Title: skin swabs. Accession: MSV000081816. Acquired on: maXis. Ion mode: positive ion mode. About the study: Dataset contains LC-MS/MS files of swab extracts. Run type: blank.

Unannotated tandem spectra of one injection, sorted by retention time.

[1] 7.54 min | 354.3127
85.0459:4 99.0585:5 101.0409:6 103.0538:5 111.0582:3 112.8910:7 113.0761:9 117.0698:6 131.0690:4 131.0859:7 140.0868:4 142.0676:6 147.0808:5 149.0968:4 200.0711:5 295.2722:7 309.8785:3 313.2236:4 313.2937:28 315.8123:5 331.3004:100 332.3044:26 337.3182:6

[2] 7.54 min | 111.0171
100.0108:100 111.0200:80

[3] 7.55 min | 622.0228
162.9047:10 209.9371:10 212.8128:17 217.0781:10 248.9219:7 290.9386:10 292.2392:13 293.9215:9 321.9697:16 363.1884:12 393.9684:7 404.7180:9 445.1125:8 462.9854:9 478.0475:12 519.2712:11 540.0287:10 558.0386:15 558.9346:12 572.1722:3 581.0098:11 622.0266:100

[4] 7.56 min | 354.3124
80.9436:4 99.0605:3 113.0752:10 117.0675:6 127.0945:3 147.9936:4 154.1044:5 163.1083:4 172.1184:3 181.1929:4 191.1746:3 229.1955:3 252.2756:2 295.2785:6 296.2760:3 306.8622:3 313.2921:27 314.2914:7 316.7503:4 319.1145:3 331.3001:62 332.3066:17 333.3009:5 335.0801:4 336.3040:4 337.1721:4 349.3087:2 354.3148:100

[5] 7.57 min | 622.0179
173.1427:60 184.8903:91 186.9946:54 227.9293:76 228.9058:48 248.9130:50 267.9342:79 291.2267:62 305.2504:48 318.1435:33 331.9398:43 334.9279:73 345.7986:23 351.9451:57 398.6898:47 413.9641:23 417.1838:29 418.9604:53 508.0639:31 521.6429:100 540.0186:53 545.3809:36 551.1783:81 579.8907:27 584.0908:41 600.9798:49

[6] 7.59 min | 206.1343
139.9839:10 160.0746:9 161.0700:13 165.1081:16 178.1183:13 206.1363:100

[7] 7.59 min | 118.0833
91.0519:12 118.0840:100

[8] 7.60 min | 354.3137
77.0123:5 80.9454:4 97.0476:3 98.0454:2 101.0402:6 113.0758:5 117.0699:3 129.0684:7 182.1497:3 187.1153:3 193.1947:4 235.2451:5 289.8413:3 295.2796:4 313.2883:12 313.3851:2 314.2940:4 315.2772:2 320.0233:3 331.2970:58 332.3016:8 341.2018:4 352.3484:2 354.3143:100

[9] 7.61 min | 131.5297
111.0197:100 112.0142:37 115.9629:36 120.9625:45

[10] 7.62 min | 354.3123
100.0591:4 101.0483:8 113.0781:13 117.0728:6 125.1241:5 127.0845:6 130.0685:6 131.0829:5 139.0906:5 147.0880:8 149.0966:12 164.1066:6 164.9193:8 213.1419:4 227.1022:7 265.2312:6 282.0691:6 295.2785:3 313.2924:7 331.2997:100 331.7828:5 332.3083:5 333.3008:10 349.2993:4 352.3560:6 354.3160:90

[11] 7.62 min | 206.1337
76.0738:11 102.0515:4 170.1092:6 188.0835:4 206.1374:100

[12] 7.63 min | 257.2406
80.9469:74 115.9608:28 131.1146:79 134.0739:74 139.0477:77 141.1252:100 168.1451:86 180.0896:88 197.1735:83 201.1799:80 204.9989:92 211.2022:85 215.9235:78 229.2146:54 238.0999:62 241.7748:27

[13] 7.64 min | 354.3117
82.9411:7 85.1032:7 95.0045:4 99.0594:17 101.0412:6 107.9657:6 113.0760:6 143.1193:7 154.1043:6 177.1267:8 200.0196:6 205.1628:5 266.8187:5 283.2404:5 295.2936:8 296.2675:5 297.8438:4 308.9165:5 311.2690:6 313.3000:17 314.3005:5 329.2838:5 331.3000:96 331.3782:10 332.3015:27 333.3026:5 349.3202:5 354.3157:100

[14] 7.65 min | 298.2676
80.9504:13 83.0846:12 109.0997:11 126.0994:9 201.1757:6 233.8939:6 239.2311:16 251.9096:9 254.2761:10 255.2321:6 257.2458:100 258.2505:31 262.2544:7 275.2561:11 281.0410:8 282.0623:5 295.8221:6 296.2299:9 296.2960:19

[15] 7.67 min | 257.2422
83.0146:100 116.9473:21 153.1258:94 167.0413:91 173.1613:83 215.8939:84 230.8712:91 233.8989:87 237.9730:62

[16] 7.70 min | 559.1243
139.9894:7 223.0577:18 225.0419:4 242.1126:12 258.9750:4 265.7112:3 267.0091:6 268.8033:5 288.0028:6 354.9822:5 355.0665:11 357.0683:7 373.1002:6 374.1033:6 374.8873:5 376.0841:9 387.8578:9 395.2163:5 446.1627:2 498.4043:7 513.7429:5 519.0011:10 520.0320:5 527.0624:4 540.6964:7 544.0256:2 559.1294:100

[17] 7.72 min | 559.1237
80.9471:7 85.0716:4 208.0377:4 223.0564:7 225.0716:2 227.0343:5 229.1290:3 250.9693:4 282.0554:3 305.0124:3 309.1979:2 312.3146:2 335.1006:4 356.0668:4 357.0767:5 358.0845:7 359.0167:2 371.0957:3 373.1021:10 384.6775:5 407.2978:4 413.9313:4 421.8158:4 502.7373:2 505.0953:4 524.9504:4 549.5393:2 559.1269:100

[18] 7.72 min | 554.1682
103.0727:12 138.9111:8 140.0688:10 153.1628:9 223.0660:45 224.0663:8 225.0449:22 265.0162:7 281.0429:14 285.0073:13 297.0795:15 298.3489:12 315.0864:8 355.0299:8 355.0679:7 356.0708:15 357.0495:16 371.0980:60 372.1059:13 372.1696:7 373.0956:13 399.0420:8 447.0953:12 536.5980:8 539.4957:10 550.6219:34 551.6292:100 552.6313:43

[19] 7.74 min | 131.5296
111.0173:100 112.0740:5 118.9623:26 124.9633:31

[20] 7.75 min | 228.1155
168.0741:100 170.0256:19 189.1279:88

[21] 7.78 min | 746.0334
81.0307:36 101.0928:21 115.1111:51 117.0890:52 173.1512:100 174.1546:27 175.1376:28 185.1312:27 214.1504:35 231.1926:59 233.1688:36 251.1686:14 266.2306:30 270.8448:27 289.2304:17 311.2156:22 312.2269:19 372.7458:17 407.2823:16 428.3151:17 485.3510:17 497.3702:19 514.0955:16 543.3945:16 545.3842:20 560.3798:16 626.9372:14 734.5273:20

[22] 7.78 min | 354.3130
80.9484:6 99.0622:4 111.0590:4 121.0682:6 129.0693:9 131.0859:7 143.0871:5 147.0845:11 163.1041:4 175.1531:5 196.8611:5 208.8184:5 243.2095:4 245.1897:4 253.2898:7 295.2814:7 313.2895:32 314.3059:4 314.8920:6 331.2990:59 331.3632:7 331.8843:8 332.3067:19 333.3061:6 336.2990:9 343.8667:3 349.3274:4 354.3169:100

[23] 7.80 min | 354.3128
95.0130:5 97.0461:8 99.0621:11 101.0414:9 113.0772:6 121.0706:4 125.1308:5 127.0929:9 129.0740:3 131.0822:4 135.0821:3 143.0881:6 147.0867:4 181.1621:6 213.1976:4 251.2334:4 295.2784:5 313.2915:30 313.3430:4 314.2908:11 330.3026:4 331.2989:66 332.0493:5 332.3098:22 332.3802:5 349.3244:4 350.3212:5 354.3148:100

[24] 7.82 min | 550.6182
220.8727:3 257.8879:3 268.1544:2 282.1043:2 282.2758:3 285.1368:1 296.0441:2 296.9839:1 298.3370:2 363.3003:3 365.8699:2 371.1008:1 371.8354:1 407.3365:2 445.1008:2 475.3448:1 479.0232:2 491.0322:2 492.2057:2 492.8414:2 505.7677:1 527.9966:3 540.4916:1 544.1111:1 548.4391:2 548.5007:2 548.6154:2 550.6251:100

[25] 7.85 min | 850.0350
117.0894:8 140.0657:14 191.1210:7 198.0114:7 213.1071:6 226.9786:6 228.1198:8 275.0948:6 277.1113:8 277.1726:6 320.1594:6 358.9968:8 363.1996:8 389.2577:6 478.0134:7 582.8727:7 608.1960:7 642.9340:6 688.5352:6 730.7762:9 745.9869:6 793.5449:7 803.9704:9 807.9966:89 808.9992:18 809.9889:7 824.9066:7 850.0446:100

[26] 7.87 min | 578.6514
228.1180:88 258.1132:78 299.3414:100 323.0927:59 332.7254:43 344.1773:48 356.9859:22 373.8069:82 436.9579:44 478.7155:46 484.1089:16 559.9343:67 562.1722:31

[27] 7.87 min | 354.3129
99.0653:7 102.0381:3 111.1127:4 113.0774:7 129.0935:4 143.0791:3 147.0805:3 148.0813:3 168.1758:2 176.9518:4 184.1028:3 219.1718:3 240.1854:3 253.3044:3 275.2014:2 276.2374:4 295.2712:3 296.2865:4 304.0269:3 313.2855:25 314.2938:7 329.2865:2 331.2983:51 332.2971:12 333.3053:4 336.2965:3 352.3454:3 354.3147:100

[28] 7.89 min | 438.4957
228.1189:90 261.8289:83 270.3115:100 325.8319:66 380.1485:47 383.8015:81 422.8194:88

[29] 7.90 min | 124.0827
116.9678:3 124.0850:100

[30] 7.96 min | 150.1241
140.9502:100
